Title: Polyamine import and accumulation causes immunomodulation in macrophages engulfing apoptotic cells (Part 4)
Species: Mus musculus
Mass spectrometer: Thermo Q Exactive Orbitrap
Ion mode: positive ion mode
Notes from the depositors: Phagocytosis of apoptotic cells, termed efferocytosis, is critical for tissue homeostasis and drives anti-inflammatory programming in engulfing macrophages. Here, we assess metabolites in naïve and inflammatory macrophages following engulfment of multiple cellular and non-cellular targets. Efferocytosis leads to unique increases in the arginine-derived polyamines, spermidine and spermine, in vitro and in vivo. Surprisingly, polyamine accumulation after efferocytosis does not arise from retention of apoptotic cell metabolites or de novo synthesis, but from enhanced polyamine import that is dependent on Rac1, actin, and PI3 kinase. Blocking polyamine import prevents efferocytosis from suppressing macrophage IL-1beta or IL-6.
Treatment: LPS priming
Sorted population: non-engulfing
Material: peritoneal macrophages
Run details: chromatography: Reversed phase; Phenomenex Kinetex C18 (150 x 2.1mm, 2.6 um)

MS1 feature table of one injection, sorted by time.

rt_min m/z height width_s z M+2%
0.76 115.039 5.5e4 13 - -
0.76 354.914 5.1e4 2 - -
0.76 153.127 4.4e4 2 - -
0.76 103.095 4.4e4 2 - -
0.77 132.066 5.4e5 66 - -
0.77 143.081 5.1e5 66 - -
0.77 144.982 4.9e5 3 - -
0.77 114.055 4.9e5 74 - -
0.77 213.982 4.8e5 17 - -
0.77 251.888 4.3e5 8 - -
0.77 104.071 3.1e5 21 - -
0.77 146.980 2.0e5 3 - -
0.77 210.127 1.8e5 67 - -
0.77 116.011 1.7e5 10 - -
0.77 163.956 9.8e4 10 - -
0.77 370.838 9.6e4 5 - -
0.77 245.944 8.5e4 9 - -
0.77 272.861 7.9e4 7 - -
0.77 411.865 7.7e4 5 - -
0.77 227.911 7.1e4 9 - -
0.77 354.866 6.9e4 5 - -
0.77 144.138 5.9e4 9 - -
0.77 141.102 4.6e4 10 - -
0.77 136.087 4.5e4 3 - -
0.78 111.092 4.2e5 8 - -
0.78 264.989 6.9e4 17 - -
0.78 225.955 6.0e4 6 - -
0.78 153.077 5.5e4 2 - -
0.78 189.010 5.2e4 4 - -
0.78 102.055 8.7e5 65 - -
0.78 272.929 1.8e5 7 - -
0.78 200.007 1.2e5 5 - -
0.78 209.987 8.2e4 17 - -
0.78 389.882 6.9e4 4 - -
0.78 181.999 6.2e4 3 - -
0.79 229.906 1.1e6 9 - -
0.79 270.932 6.1e5 7 - -
0.79 291.906 5.5e5 7 - -
0.79 128.071 4.7e5 66 - -
0.79 160.097 4.0e5 65 - -
0.79 198.010 3.6e5 7 - -
0.79 231.903 3.5e5 10 - -
0.79 313.888 2.9e5 6 - -
0.79 169.006 2.7e5 6 - -
0.79 235.916 2.4e5 6 - -
0.79 196.909 1.7e5 9 - -
0.79 144.102 1.7e5 67 - -
0.79 173.916 1.5e5 16 - -
0.79 297.916 1.4e5 6 - -
0.79 316.960 1.3e5 5 - -
0.79 348.856 1.0e5 4 - -
0.79 175.913 1.0e5 12 - -
0.79 214.942 9.6e4 8 - -
0.79 713.066 9.5e4 5 - -
0.79 203.138 8.6e4 7 - -
0.79 216.939 8.2e4 7 - -
0.79 209.983 8.1e4 7 - -
0.79 715.063 7.5e4 7 - -
0.79 99.092 7.4e4 7 - -
0.79 260.010 7.4e4 8 - -
0.79 247.979 7.1e4 5 - -
0.79 237.913 6.7e4 6 - -
0.79 275.959 6.3e4 15 - -
0.79 183.995 5.9e4 6 - -
0.79 718.021 5.6e4 3 - -
0.79 232.961 5.5e4 6 - -
0.79 226.959 5.0e4 2 - -
0.79 716.023 4.4e4 2 - -
0.79 137.096 4.3e4 5 - -
0.79 187.096 3.9e4 3 - -
0.79 220.953 3.8e4 3 - -
0.79 218.984 1.4e6 11 - -
0.79 234.956 9.2e5 8 - -
0.79 156.984 8.7e5 14 - -
0.79 275.934 3.2e5 6 - -
0.79 168.960 3.1e5 14 - -
0.79 177.957 2.4e5 14 - -
0.79 170.957 1.9e5 13 - -
0.79 186.930 1.8e5 11 - -
0.79 203.974 1.6e5 10 - -
0.79 253.884 1.4e5 8 - -
0.79 238.952 8.4e4 10 - -
0.79 173.960 7.7e4 23 - -
0.79 211.983 7.6e4 14 - -
0.79 147.983 7.6e4 6 - -
0.79 175.090 7.4e4 12 - -
0.79 201.865 6.4e4 5 - -
0.79 373.910 6.4e4 3 - -
0.79 134.039 5.4e4 6 - -
0.79 137.082 4.9e4 3 - -
0.79 344.856 4.9e4 7 - -
0.79 332.884 4.5e4 2 - -
0.79 217.979 4.1e4 4 - -
0.80 184.933 3.0e5 11 - -
0.80 99.014 1.2e5 3 - -
0.80 119.082 1.1e5 7 - -
0.80 147.031 6.3e4 23 - -
0.80 256.889 4.8e4 3 - -
0.80 76.076 3.5e5 6 - -
0.80 117.102 3.3e5 7 - -
0.80 155.993 9.7e4 3 - -
0.80 106.087 9.1e4 5 - -
0.80 214.987 6.6e4 9 - -
0.81 75.056 1.1e6 65 - -
0.81 127.979 4.2e5 7 - -
0.81 115.087 2.7e5 61 - -
0.81 210.009 1.6e5 9 - -
0.81 158.012 1.5e5 10 - -
0.81 224.948 1.2e5 10 - -
0.81 120.066 1.1e5 6 - -
0.81 711.068 9.0e4 7 - -
0.81 186.008 7.3e4 11 - -
0.81 109.065 5.7e4 7 - -
0.81 130.018 5.5e4 5 - -
0.82 214.003 4.5e5 13 - -
0.82 145.990 3.9e5 6 - -
0.82 193.930 2.9e5 12 - -
0.82 158.981 2.6e5 16 - -
0.82 236.956 2.1e5 11 - -
0.82 182.029 2.0e5 10 - -
0.82 198.906 1.6e5 9 - -
0.82 205.003 7.4e4 8 - -
0.82 176.991 7.2e4 20 - -
0.82 241.215 7.0e4 58 - -
0.82 106.520 6.8e4 6 - -
0.82 219.987 6.3e4 11 - -
0.82 136.035 5.2e4 4 - -
0.82 142.061 4.5e4 11 - -
0.82 97.534 2.4e5 8 - -
0.82 99.014 1.7e5 3 - -
0.82 235.959 6.0e4 6 - -
0.82 160.977 5.4e4 4 - -
0.82 134.081 4.7e4 7 - -
0.82 188.968 4.4e4 9 - -
0.83 102.536 3.1e5 4 - -
0.83 105.520 2.8e5 6 - -
0.83 173.985 1.7e5 7 - -
0.83 140.032 4.8e4 4 - -
0.83 308.090 2.6e5 2 - -
0.83 211.940 1.9e5 12 - -
0.83 86.026 8.9e4 4 - -
0.83 95.031 8.5e4 8 - -
0.83 374.041 5.4e4 2 - -
0.83 241.973 5.0e4 3 - -
0.83 162.992 4.9e4 7 - -
0.84 223.963 1.7e5 13 - -
0.84 168.982 1.6e5 10 - -
0.84 166.053 7.8e4 1 - -
0.84 132.984 7.7e4 13 - -
0.84 148.042 7.2e4 2 - -
0.84 180.958 6.8e4 10 - -
0.84 215.016 5.6e4 3 - -
0.84 131.070 4.3e4 4 - -
0.85 139.050 4.4e5 4 - -
0.85 87.056 1.4e5 61 - -
0.85 106.539 1.1e5 9 - -
0.85 142.991 6.3e4 13 - -
0.85 87.005 5.1e4 12 - -
0.86 141.055 5.4e4 10 - -
0.86 121.040 3.2e5 2 - -
0.86 159.084 2.9e5 66 - -
0.86 190.987 2.1e5 12 - -
0.86 85.051 7.6e4 28 - -
0.86 175.107 5.6e4 8 - -
0.86 154.097 5.6e4 5 - -
0.86 121.101 4.3e4 4 - -
0.87 130.050 7.4e5 3 - -
0.87 195.968 4.2e5 13 - -
0.87 110.522 3.8e5 13 - -
0.87 115.958 2.0e5 17 - -
0.87 170.981 1.2e5 10 - -
0.87 86.026 7.4e4 2 - -
0.87 140.988 5.8e4 6 - -
0.87 205.971 5.7e4 8 - -
0.87 149.940 3.6e5 17 - -
0.87 99.014 2.4e5 3 - -
0.87 186.993 1.0e5 11 - -
0.87 135.965 7.7e4 17 - -
0.87 151.978 7.5e4 13 - -
0.87 239.935 5.1e4 7 - -
0.87 173.956 4.9e4 12 - -
0.87 159.076 4.7e4 8 - -
0.87 216.939 4.5e4 3 - -
0.87 101.080 4.1e4 2 - -
0.87 116.986 3.8e4 3 - -
0.88 145.086 5.3e4 28 - -
0.89 86.026 5.4e4 2 - -
0.89 173.980 5.4e4 8 - -
0.90 128.951 5.7e5 16 - -
0.90 99.014 2.4e5 4 - -
0.90 111.985 1.1e5 14 - -
0.90 151.937 1.1e5 18 - -
0.90 117.955 6.6e4 16 - -
0.90 186.971 6.2e4 15 - -
0.90 72.938 4.5e4 3 - -
0.90 137.081 4.5e4 4 - -
0.90 140.032 4.3e4 2 - -
0.90 124.076 4.1e4 3 - -
0.90 158.081 1.3e6 64 - -
0.90 174.953 7.1e5 21 - -
